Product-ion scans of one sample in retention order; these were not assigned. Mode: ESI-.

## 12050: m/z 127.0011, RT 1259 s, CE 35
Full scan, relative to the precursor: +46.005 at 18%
# mz	RelativeIntensity [%]
59.0135	100
70.3521	18
74.3973	17
89.9453	17
99.6312	19
100.6631	22
119.0820	17

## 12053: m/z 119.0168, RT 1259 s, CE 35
# mz	RelativeIntensity [%]
59.0135	100

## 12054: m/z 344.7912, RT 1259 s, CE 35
# mz	RelativeIntensity [%]
52.9880	35
56.0298	39
65.0602	32
87.8841	34
92.9276	40
94.9243	42
108.9014	100
168.0449	32
180.1991	32
256.0633	38

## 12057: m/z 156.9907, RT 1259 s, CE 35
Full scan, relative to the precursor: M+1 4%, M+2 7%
# mz	RelativeIntensity [%]
59.0135	100

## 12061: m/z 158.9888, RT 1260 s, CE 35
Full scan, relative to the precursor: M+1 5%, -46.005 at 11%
# mz	RelativeIntensity [%]
59.0135	100
60.0168	3
60.9928	6
61.0176	4
75.9520	1
98.8951	1

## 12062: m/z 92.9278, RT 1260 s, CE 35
# mz	RelativeIntensity [%]
52.7116	45
56.4596	55
58.8645	52
59.0134	100
60.7694	49
65.0141	96
66.2962	50

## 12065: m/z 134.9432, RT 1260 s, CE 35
# mz	RelativeIntensity [%]
59.0134	97
86.9739	38
99.9253	100

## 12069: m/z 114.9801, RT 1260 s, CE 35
# mz	RelativeIntensity [%]
50.9418	86
54.8962	91
57.0253	100
59.0135	79

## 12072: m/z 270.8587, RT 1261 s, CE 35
# mz	RelativeIntensity [%]
59.0135	100
69.2452	62
77.3639	69
96.2449	74
104.2027	62
107.7610	62
115.5867	56
136.5549	59
154.7812	55

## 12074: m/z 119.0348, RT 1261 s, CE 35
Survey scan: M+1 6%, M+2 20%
# mz	RelativeIntensity [%]
59.0135	100

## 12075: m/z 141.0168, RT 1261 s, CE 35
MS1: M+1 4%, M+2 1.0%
# mz	RelativeIntensity [%]
59.0135	100
78.9184	2

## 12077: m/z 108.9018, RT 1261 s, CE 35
# mz	RelativeIntensity [%]
80.2453	100
86.6115	90

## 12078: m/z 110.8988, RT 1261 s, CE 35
# mz	RelativeIntensity [%]
51.0821	95
69.0100	100
73.9618	92
105.0643	97

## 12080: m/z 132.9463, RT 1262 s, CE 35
# mz	RelativeIntensity [%]
55.9586	16
59.0135	100
59.0149	22
59.9037	17
61.9720	17
70.0712	16
76.0199	18

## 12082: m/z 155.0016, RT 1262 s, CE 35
# mz	RelativeIntensity [%]
59.0135	100
76.9695	2

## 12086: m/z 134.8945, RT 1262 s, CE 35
# mz	RelativeIntensity [%]
59.0135	38
90.9350	18
99.9254	34
134.8943	100

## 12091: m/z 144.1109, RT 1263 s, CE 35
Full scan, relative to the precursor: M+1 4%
# mz	RelativeIntensity [%]
54.1858	70
59.6774	74
61.1829	62
65.3726	69
74.4082	61
78.7661	66
82.5571	73
84.7225	62
95.2477	64
132.1891	64
144.1105	100

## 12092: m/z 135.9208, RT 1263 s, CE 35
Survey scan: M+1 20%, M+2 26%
# mz	RelativeIntensity [%]
52.2681	12
53.7723	12
54.0816	12
57.8833	12
61.9880	100
64.7733	11
72.6956	13
90.6073	13
99.4785	14
100.5907	11
103.3311	12
104.7188	11
111.4353	14

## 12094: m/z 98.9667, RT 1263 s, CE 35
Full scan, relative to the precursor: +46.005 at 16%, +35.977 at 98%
# mz	RelativeIntensity [%]
52.0187	21
60.0652	22
60.9926	100
71.0718	21

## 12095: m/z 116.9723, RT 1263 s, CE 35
# mz	RelativeIntensity [%]
59.0133	100
65.0839	47
99.9253	65
113.0103	42

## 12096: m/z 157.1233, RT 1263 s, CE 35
# mz	RelativeIntensity [%]
59.0135	100

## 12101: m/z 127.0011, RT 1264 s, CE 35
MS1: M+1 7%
# mz	RelativeIntensity [%]
53.3008	17
55.5561	15
59.0135	100
60.2570	19
60.4723	17
60.5217	19
63.2496	15
71.3340	19
83.9581	17
85.3123	17
88.7821	16
104.9279	16

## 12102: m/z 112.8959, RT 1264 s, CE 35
# mz	RelativeIntensity [%]
50.7189	42
52.1948	37
53.9222	46
55.3225	40
61.0655	36
68.9954	100
88.4681	43

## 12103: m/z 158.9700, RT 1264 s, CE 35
# mz	RelativeIntensity [%]
52.0703	1
53.9415	1
59.0135	100
60.0168	3
60.9926	4
61.0175	4

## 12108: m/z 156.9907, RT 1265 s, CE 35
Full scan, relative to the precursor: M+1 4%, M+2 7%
# mz	RelativeIntensity [%]
59.0135	100

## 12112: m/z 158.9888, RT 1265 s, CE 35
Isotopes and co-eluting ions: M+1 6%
# mz	RelativeIntensity [%]
59.0135	100
60.0168	2
60.9926	5
61.0176	5

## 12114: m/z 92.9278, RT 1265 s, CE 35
# mz	RelativeIntensity [%]
57.9722	43
59.0134	52
63.8015	34
65.0141	100
69.1121	38

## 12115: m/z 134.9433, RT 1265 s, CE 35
# mz	RelativeIntensity [%]
51.9041	46
59.0133	75
69.0547	48
84.9154	48
99.9252	100
100.0418	49
107.0496	66

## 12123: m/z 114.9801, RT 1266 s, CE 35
# mz	RelativeIntensity [%]
51.0193	100
68.9198	90
79.0947	93
79.9099	98

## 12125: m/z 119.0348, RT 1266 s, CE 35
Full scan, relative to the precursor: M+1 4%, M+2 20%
# mz	RelativeIntensity [%]
59.0136	100

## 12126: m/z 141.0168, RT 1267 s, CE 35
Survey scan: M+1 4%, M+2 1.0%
# mz	RelativeIntensity [%]
59.0135	100
78.9185	1

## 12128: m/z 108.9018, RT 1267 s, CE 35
# mz	RelativeIntensity [%]
54.7925	88
56.5121	98
57.7530	100
60.5659	96
77.8781	90

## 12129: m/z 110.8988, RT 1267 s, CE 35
# mz	RelativeIntensity [%]
52.1792	82
55.3416	77
58.9111	80
59.7171	100
83.1246	72

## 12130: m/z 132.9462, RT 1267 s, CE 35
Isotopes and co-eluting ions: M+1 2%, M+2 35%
# mz	RelativeIntensity [%]
59.0135	100
64.8568	21
67.4620	17
78.6102	21
79.9798	20
95.8498	20
116.8601	19
131.2576	20

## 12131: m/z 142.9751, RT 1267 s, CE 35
# mz	RelativeIntensity [%]
55.9389	2
59.0135	100
80.9163	4
97.0645	2
125.0751	2

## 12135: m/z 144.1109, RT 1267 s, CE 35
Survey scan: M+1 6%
# mz	RelativeIntensity [%]
61.9880	87
65.9449	35
79.8944	36
127.0255	35
140.8409	35
144.1105	100

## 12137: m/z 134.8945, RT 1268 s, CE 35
# mz	RelativeIntensity [%]
59.0134	30
60.9927	25
79.0338	19
90.9354	19
99.9253	41
114.0809	18
134.8942	100

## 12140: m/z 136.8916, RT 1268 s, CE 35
# mz	RelativeIntensity [%]
59.0134	62
94.9800	62
136.8910	100

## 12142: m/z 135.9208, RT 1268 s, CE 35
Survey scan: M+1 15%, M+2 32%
# mz	RelativeIntensity [%]
52.3971	14
57.1846	14
61.9880	100
63.2619	16
66.4285	15
77.0767	15
88.7366	14
92.3982	19
96.0362	18
98.1969	17

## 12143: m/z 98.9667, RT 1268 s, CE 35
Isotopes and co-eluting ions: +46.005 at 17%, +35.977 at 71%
# mz	RelativeIntensity [%]
57.2379	27
60.9927	100
63.0447	29
83.1437	23
83.2945	26
89.6139	22
96.0758	27

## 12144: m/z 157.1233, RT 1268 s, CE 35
# mz	RelativeIntensity [%]
59.0135	100

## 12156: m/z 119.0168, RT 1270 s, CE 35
# mz	RelativeIntensity [%]
59.0135	100

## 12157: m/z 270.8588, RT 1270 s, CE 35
# mz	RelativeIntensity [%]
72.8960	80
83.9853	80
87.1050	80
87.1081	86
96.0188	83
127.8604	91
149.9774	93
150.0084	100
212.0984	90
243.2151	85
245.7193	97

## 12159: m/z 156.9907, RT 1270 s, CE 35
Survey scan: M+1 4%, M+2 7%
# mz	RelativeIntensity [%]
59.0135	100

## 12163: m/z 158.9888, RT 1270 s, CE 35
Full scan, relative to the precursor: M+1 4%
# mz	RelativeIntensity [%]
59.0135	100
60.0167	3
60.9926	5
61.0176	4
72.9569	1

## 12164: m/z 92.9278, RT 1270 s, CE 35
# mz	RelativeIntensity [%]
59.0133	100
61.8857	35
65.0140	69
78.9522	35
84.0288	34

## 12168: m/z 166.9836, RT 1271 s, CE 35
# mz	RelativeIntensity [%]
56.0310	52
76.0833	57
87.1103	53
89.8672	52
109.1278	55
120.9411	58
135.9727	59
138.9519	72
148.9729	100
166.9833	96

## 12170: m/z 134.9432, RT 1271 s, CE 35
# mz	RelativeIntensity [%]
51.8991	27
59.0134	71
79.9368	25
82.0346	29
84.9342	26
96.8602	28
99.0091	26
99.9252	100
107.0498	28
114.0455	35

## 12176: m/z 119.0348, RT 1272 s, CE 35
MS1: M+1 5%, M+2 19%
# mz	RelativeIntensity [%]
59.0135	100

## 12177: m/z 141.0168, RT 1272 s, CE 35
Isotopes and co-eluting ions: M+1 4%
# mz	RelativeIntensity [%]
59.0135	100
78.9185	1

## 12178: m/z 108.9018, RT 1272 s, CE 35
# mz	RelativeIntensity [%]
85.7049	100

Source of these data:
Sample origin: Vibrio cholerae
Mass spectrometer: Thermo Fusion Orbitrap
Strain: N16961 background
Material: bacterial cells
Genotype: wild type
Method: hilic neg
Run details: sample source: Bacterial origin
Study: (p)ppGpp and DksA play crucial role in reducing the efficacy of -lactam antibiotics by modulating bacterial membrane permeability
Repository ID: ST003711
